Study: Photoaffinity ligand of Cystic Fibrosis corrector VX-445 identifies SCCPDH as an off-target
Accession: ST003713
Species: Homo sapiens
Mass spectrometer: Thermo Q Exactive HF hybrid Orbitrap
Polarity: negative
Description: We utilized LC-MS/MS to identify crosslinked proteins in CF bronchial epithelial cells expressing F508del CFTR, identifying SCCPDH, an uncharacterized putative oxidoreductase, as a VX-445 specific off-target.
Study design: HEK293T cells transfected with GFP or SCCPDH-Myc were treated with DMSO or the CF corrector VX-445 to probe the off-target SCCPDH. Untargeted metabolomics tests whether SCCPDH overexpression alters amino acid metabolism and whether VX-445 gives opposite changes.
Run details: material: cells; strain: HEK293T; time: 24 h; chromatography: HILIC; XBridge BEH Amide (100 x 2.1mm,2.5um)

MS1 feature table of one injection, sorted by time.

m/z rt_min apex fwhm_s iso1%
186.038 7.41 1.9e5 13 6
106.041 7.41 7.9e4 1 -
229.937 7.41 2.3e4 12 -
243.099 7.42 1.5e5 4 12
277.051 7.42 4.9e4 5 -
116.928 7.42 2.2e5 3 -
232.932 7.42 4.8e4 13 26
115.003 7.42 4.5e4 12 -
217.976 7.42 2.8e4 13 -
390.871 7.42 2.2e4 14 -
260.958 7.42 9.5e4 4 -
351.009 7.42 2.8e4 17 -
127.001 7.42 2.6e4 12 -
292.000 7.42 2.5e4 4 -
135.029 7.43 9.4e4 10 -
187.941 7.43 1.1e5 13 -
250.982 7.44 2.4e4 5 -
117.928 7.44 3.3e4 14 -
220.988 7.44 2.3e4 15 -
138.984 7.45 9.5e4 15 -
347.075 7.45 3.7e4 4 -
134.017 7.45 2.7e4 12 -
191.019 7.45 2.6e4 12 -
321.050 7.45 5.6e4 6 16
116.928 7.46 2.1e5 5 -
219.955 7.46 4.3e4 6 -
322.067 7.46 2.4e4 9 -
374.094 7.47 3.2e4 5 -
357.104 7.49 2.2e4 6 -
110.024 7.49 2.7e4 10 -
410.032 7.49 4.5e4 9 -
240.051 7.49 4.4e4 8 14
303.055 7.50 3.9e4 8 -
364.027 7.50 2.5e4 8 -
372.974 7.51 2.5e4 9 -
194.013 7.54 3.4e4 5 -
290.089 7.55 3.3e4 7 -
91.030 7.56 2.4e4 6 -
211.001 7.57 2.7e4 4 -
229.083 7.60 2.8e4 5 -
174.956 7.63 8.5e4 28 -
192.929 7.65 2.4e4 15 -
136.862 7.66 3.6e4 13 -
132.867 7.67 1.2e5 13 -
387.115 7.71 1.3e5 4 14
341.109 7.71 3.9e4 5 -
455.103 7.71 2.7e4 3 -
404.105 7.71 6.2e4 4 16
377.086 7.71 5.6e4 4 17
213.049 7.72 1.3e5 4 7
230.039 7.73 4.6e4 3 -
381.101 7.73 3.1e4 3 -
203.020 7.73 2.5e4 3 -
487.179 7.73 1.5e5 3 21
331.996 7.73 4.6e4 3 -
265.021 7.73 4.2e4 3 -
313.113 7.74 2.2e5 3 10
135.029 7.74 1.1e5 11 -
291.131 7.74 8.9e4 3 11
481.165 7.74 3.5e4 2 -
285.990 7.74 2.4e4 3 -
243.039 7.74 3.0e4 3 -
491.120 7.74 2.8e4 3 -
432.059 7.74 2.8e4 3 -
96.970 7.75 2.0e5 6 -
336.079 7.75 6.0e4 2 -
91.030 7.75 2.4e4 9 -
116.928 7.76 1.7e5 3 -
314.097 7.76 1.8e5 3 13
491.096 7.76 4.3e4 3 -
201.088 7.76 2.5e4 5 -
347.018 7.76 2.4e4 1 -
164.038 7.76 2.2e4 5 -
488.163 7.77 9.7e4 4 29
346.034 7.77 5.8e4 5 -
307.034 7.77 2.3e4 7 -
109.040 7.78 6.3e4 7 -
101.072 7.78 4.7e4 5 -
146.012 7.78 5.4e4 6 -
348.035 7.78 4.5e4 3 -
359.045 7.78 4.3e4 9 -
100.933 7.79 8.0e4 12 -
94.995 7.79 6.0e4 10 -
188.981 7.79 3.6e4 11 -
170.990 7.80 1.4e5 10 -
115.003 7.80 5.8e4 13 -
147.051 7.80 5.2e4 5 -
153.000 7.80 4.8e4 10 -
200.998 7.80 2.5e4 8 -
316.084 7.80 8.0e4 7 -
349.019 7.80 6.9e4 7 -
369.000 7.80 6.3e4 9 -
130.039 7.80 3.4e4 4 -
353.037 7.80 2.8e4 6 -
292.115 7.80 2.2e4 4 -
302.052 7.81 1.4e5 7 14
185.006 7.81 5.6e4 8 -
452.171 7.81 3.0e4 4 -
129.019 7.81 6.9e4 5 -
331.055 7.81 3.2e4 6 -
351.014 7.81 3.1e4 6 -
381.019 7.81 2.6e4 7 -
346.011 7.81 1.3e5 7 -
321.066 7.81 7.3e4 7 -
202.997 7.81 6.8e4 9 -
187.941 7.81 5.4e4 17 -
371.001 7.81 4.5e4 8 -
235.003 7.81 4.3e4 8 -
267.010 7.81 4.2e4 9 -
299.016 7.81 3.7e4 6 -
334.997 7.81 3.7e4 4 -
465.018 7.81 2.6e4 3 -
349.013 7.81 2.5e4 13 -
391.002 7.81 2.3e4 9 -
118.050 7.82 1.8e5 6 -
168.027 7.82 9.3e4 11 -
331.046 7.82 5.6e4 6 -
252.994 7.82 4.0e4 9 -
145.611 7.82 2.9e4 5 -
211.006 7.82 2.8e4 5 -
146.482 7.82 2.6e4 5 -
84.045 7.82 2.6e4 1 -
293.099 7.82 1.3e5 6 -
245.971 7.82 1.2e5 8 -
214.033 7.82 5.9e4 8 -
484.117 7.82 4.5e4 7 -
220.988 7.82 4.5e4 8 -
455.014 7.82 2.5e4 6 -
437.023 7.82 2.2e4 13 -
420.199 7.83 5.6e4 4 30
515.046 7.83 5.4e4 5 47
285.001 7.83 3.5e4 11 -
399.010 7.83 2.6e4 10 -
372.996 7.83 2.5e4 7 -
171.006 7.83 2.4e4 6 -
147.042 7.83 1.4e5 5 -
191.019 7.83 1.4e5 9 -
338.026 7.83 5.1e4 10 -
317.007 7.83 3.6e4 11 -
240.051 7.83 2.7e4 7 -
128.996 7.83 2.6e4 4 -
431.016 7.83 2.6e4 3 -
320.998 7.83 2.3e4 3 -
78.959 7.84 1.6e5 7 -
134.017 7.84 4.0e4 14 -
244.023 7.84 6.4e4 7 -
74.025 7.84 4.1e4 8 -
343.995 7.84 4.1e4 5 -
413.026 7.84 2.6e4 3 -
201.981 7.84 2.3e4 6 -
85.029 7.84 2.3e4 6 -
316.044 7.85 6.0e4 7 -
506.098 7.85 3.4e4 8 -
148.052 7.85 2.5e4 1 -
217.013 7.85 2.2e4 7 -
231.932 7.85 2.1e5 18 -
347.019 7.85 1.1e5 7 -
390.871 7.85 2.6e4 7 -
538.036 7.85 2.4e4 7 -
266.005 7.85 8.5e4 9 -
246.046 7.86 1.8e5 5 25
183.970 7.86 7.4e4 6 -
315.069 7.86 3.8e4 4 -
435.040 7.86 3.0e4 8 -
286.974 7.86 1.0e5 8 -
367.004 7.86 3.1e4 11 -
106.041 7.87 5.5e4 1 -
414.079 7.88 8.3e4 4 12
118.050 7.88 9.2e4 2 -
436.060 7.89 2.8e4 4 -
232.932 7.89 2.4e4 14 -
231.023 7.90 3.2e4 4 -
131.045 7.91 9.9e4 2 -
236.015 7.91 2.5e4 14 -
168.990 7.92 1.3e5 4 -
403.149 7.95 4.2e4 6 15
217.083 7.95 4.1e4 4 -
135.029 7.96 9.3e4 8 6
113.035 7.96 4.1e4 5 -
242.080 7.97 1.6e5 5 -
213.017 7.97 3.1e4 6 -
370.089 7.97 3.0e4 5 -
199.033 7.98 2.7e4 6 -
195.008 8.00 8.9e4 5 5
91.030 8.02 2.5e4 8 -
134.865 8.03 3.9e4 17 -
359.169 8.04 2.5e4 5 -
146.965 8.10 6.1e4 10 -
383.115 8.10 4.9e4 6 17
129.975 8.10 2.3e4 9 -
190.928 8.11 6.4e4 40 -
207.931 8.11 2.6e4 25 -
115.920 8.11 2.5e4 19 -
174.088 8.11 7.3e4 5 -
146.938 8.11 4.7e4 43 -
131.082 8.12 9.7e4 5 -
203.067 8.13 2.4e4 7 -
91.030 8.13 2.5e4 17 -
132.867 8.14 1.1e5 17 -
134.864 8.16 6.4e4 17 -
136.862 8.16 3.3e4 16 -
78.959 8.17 1.0e5 5 -
238.994 8.18 6.0e4 3 -
365.002 8.18 3.1e4 3 -
386.063 8.19 3.8e4 3 -
270.932 8.19 3.8e4 7 -
78.959 8.20 1.3e5 2 -
343.020 8.20 1.1e5 3 7
500.073 8.21 4.4e4 3 16
521.133 8.23 1.3e5 4 16
334.997 8.24 2.9e4 12 -
306.053 8.24 2.5e4 1 -
686.143 8.25 3.9e4 7 -
636.147 8.25 3.3e4 6 -
306.093 8.25 2.8e4 8 -
306.085 8.26 9.8e4 6 12
202.997 8.27 7.1e4 6 -
920.247 8.27 4.2e4 4 39
367.003 8.27 3.2e4 11 -
128.996 8.27 2.6e4 7 -
231.932 8.28 2.2e5 17 6
78.959 8.28 1.2e5 3 -
474.059 8.28 5.2e4 5 -
399.010 8.28 2.9e4 10 -
447.005 8.28 4.5e4 4 -
616.161 8.28 2.5e4 3 -
942.229 8.28 2.3e4 4 -
138.984 8.28 2.1e5 2 -
299.016 8.28 4.2e4 6 -
232.932 8.28 2.6e4 16 -
272.089 8.29 2.2e5 7 -
191.019 8.29 1.9e5 9 -
161.045 8.29 1.8e5 2 -
635.144 8.29 1.4e5 7 -
406.002 8.29 1.0e5 5 12
187.941 8.29 5.8e4 18 -
317.007 8.29 4.4e4 12 -
76.521 8.29 1.2e5 7 -
615.156 8.29 8.7e4 5 -
254.078 8.29 3.0e4 7 -
152.996 8.29 2.6e4 16 -
354.994 8.29 2.6e4 5 -
131.045 8.29 2.3e4 11 -
106.041 8.30 9.4e4 1 -
288.066 8.30 5.7e4 6 -
168.981 8.30 5.0e4 7 -
278.981 8.30 4.0e4 6 -
476.075 8.30 3.9e4 4 -
261.003 8.30 3.5e4 7 -
667.081 8.30 3.4e4 6 -
481.013 8.30 2.7e4 8 -
358.988 8.30 2.5e4 7 -
404.054 8.30 7.5e4 5 -
76.521 8.30 6.2e4 7 -
273.092 8.30 2.9e4 6 -
138.984 8.31 2.3e5 1 -
307.075 8.31 1.7e5 6 -
359.996 8.31 5.9e4 4 -
220.988 8.31 4.1e4 14 -
330.055 8.31 3.0e4 2 -
101.024 8.31 2.8e4 7 -
302.991 8.31 2.5e4 8 -
309.084 8.31 2.5e4 7 -
88.988 8.31 2.3e4 5 -
302.052 8.31 1.1e5 6 12
87.009 8.31 1.0e5 5 -
166.974 8.31 9.6e4 5 -
167.997 8.31 8.8e4 4 -
90.010 8.31 6.2e4 130 -
211.006 8.31 3.5e4 7 -
361.997 8.31 3.1e4 6 -
449.007 8.31 2.4e4 11 -
311.000 8.31 2.3e4 7 -
666.073 8.32 6.0e4 6 -
700.158 8.32 5.8e4 3 24
267.010 8.32 5.4e4 11 -
349.013 8.32 3.7e4 8 -
228.996 8.32 3.3e4 9 -
141.019 8.32 3.2e4 5 -
390.029 8.32 2.7e4 7 -
249.019 8.32 2.5e4 8 -
325.050 8.32 2.4e4 2 -
445.032 8.32 2.3e4 10 -
96.970 8.32 2.4e5 2 -
249.055 8.32 8.5e4 4 -
168.990 8.32 5.7e4 4 -
252.994 8.32 4.0e4 11 -
188.981 8.32 2.9e4 14 -
381.019 8.32 2.8e4 12 -
344.032 8.32 2.7e4 4 -
413.025 8.32 2.6e4 6 -
331.023 8.32 2.5e4 10 -
217.013 8.32 2.3e4 8 -
351.070 8.32 8.0e4 4 -
153.000 8.32 7.7e4 7 -
374.114 8.32 7.5e4 5 -
125.024 8.32 5.9e4 4 -
99.009 8.32 3.2e4 5 -
201.001 8.32 3.0e4 4 -
192.928 8.32 2.7e4 3 -
451.002 8.32 2.6e4 3 -
273.979 8.33 4.3e4 3 -
181.060 8.33 4.3e4 5 -
652.212 8.33 3.7e4 1 -
527.123 8.33 3.5e4 3 -
159.077 8.33 3.0e4 3 -
291.049 8.33 2.6e4 4 -
99.926 8.33 2.4e4 4 -
175.072 8.33 9.9e4 4 -
572.258 8.33 8.4e4 4 32
277.033 8.33 8.4e4 4 -
102.056 8.33 7.2e4 5 -
195.051 8.33 3.9e4 5 -
697.105 8.33 3.0e4 3 -
319.984 8.33 2.8e4 3 -
396.046 8.33 2.7e4 5 -
431.016 8.33 2.4e4 9 -
129.038 8.33 2.4e4 8 -
343.006 8.33 2.2e4 6 -
78.959 8.34 2.4e5 2 -
227.066 8.34 1.7e5 5 -
418.183 8.34 1.7e5 4 18
347.053 8.34 7.1e4 4 -
235.003 8.34 5.5e4 12 -
247.093 8.34 4.9e4 3 -
277.973 8.34 4.8e4 5 -
216.036 8.34 4.4e4 6 -
412.031 8.34 3.8e4 4 -
308.998 8.34 3.8e4 6 -
424.032 8.34 3.6e4 3 -
192.928 8.34 2.5e4 15 -
86.516 8.34 2.5e4 4 -
518.070 8.34 2.5e4 5 -
367.105 8.34 7.8e4 4 -
185.056 8.34 6.4e4 4 -
536.096 8.34 2.4e4 3 -
526.120 8.35 2.0e5 3 -
414.044 8.35 1.4e5 5 -
229.083 8.35 9.5e4 4 15
145.061 8.35 5.2e4 6 -
193.035 8.35 5.1e4 4 -
117.928 8.35 5.0e4 7 -
276.092 8.35 3.9e4 3 -
675.123 8.35 3.9e4 4 -
110.984 8.35 3.5e4 4 -
366.109 8.35 2.3e4 3 -
217.030 8.35 2.0e5 5 8
135.029 8.35 1.1e5 7 -
114.055 8.35 9.3e4 3 -
115.003 8.35 7.2e4 14 -
308.099 8.35 5.8e4 4 -
285.001 8.35 3.8e4 13 -
146.923 8.35 3.2e4 15 -
120.993 8.35 2.7e4 8 -
293.082 8.35 9.4e4 4 17
201.135 8.35 3.4e4 5 -
209.004 8.35 2.4e4 4 -
138.984 8.36 1.7e5 2 -
242.052 8.36 7.6e4 6 -
693.121 8.36 5.9e4 4 -
445.981 8.36 4.0e4 5 -
185.006 8.36 3.5e4 11 -
715.103 8.36 3.2e4 4 -
216.099 8.37 4.8e4 4 -
444.033 8.37 3.2e4 6 -
174.956 8.37 1.4e5 22 -
233.078 8.37 1.2e5 3 12
482.031 8.37 3.1e4 4 -
409.067 8.37 2.3e4 5 -
387.115 8.39 4.5e4 8 -
529.123 8.39 2.3e4 5 -
670.094 8.42 2.6e4 4 -
391.016 8.44 3.2e4 6 22
236.023 8.45 8.4e4 6 -
88.040 8.45 8.7e4 8 -
229.068 8.46 2.6e4 12 -
106.041 8.49 5.3e4 4 -
116.928 8.49 1.3e5 2 -
176.935 8.52 6.2e4 1 -
211.006 8.53 2.2e4 3 -
116.928 8.53 8.1e4 5 -
134.864 8.53 6.1e4 13 -
497.972 8.53 2.2e4 3 -
196.894 8.54 1.4e5 1 -
421.006 8.54 9.2e4 3 13
136.862 8.54 3.2e4 9 -
132.867 8.54 9.8e4 12 -
134.865 8.54 3.4e4 39 -
444.033 8.55 4.0e4 8 -
595.950 8.55 2.5e4 4 -
791.905 8.55 2.5e4 6 -
475.990 8.55 8.5e4 10 -
378.013 8.55 3.3e4 7 -
693.927 8.56 3.1e4 5 -
196.894 8.56 2.0e5 1 -
158.925 8.56 1.6e5 2 -
444.820 8.56 4.4e4 11 -
280.036 8.57 6.5e4 9 -
671.945 8.57 4.3e4 7 -
178.940 8.58 2.3e4 7 -
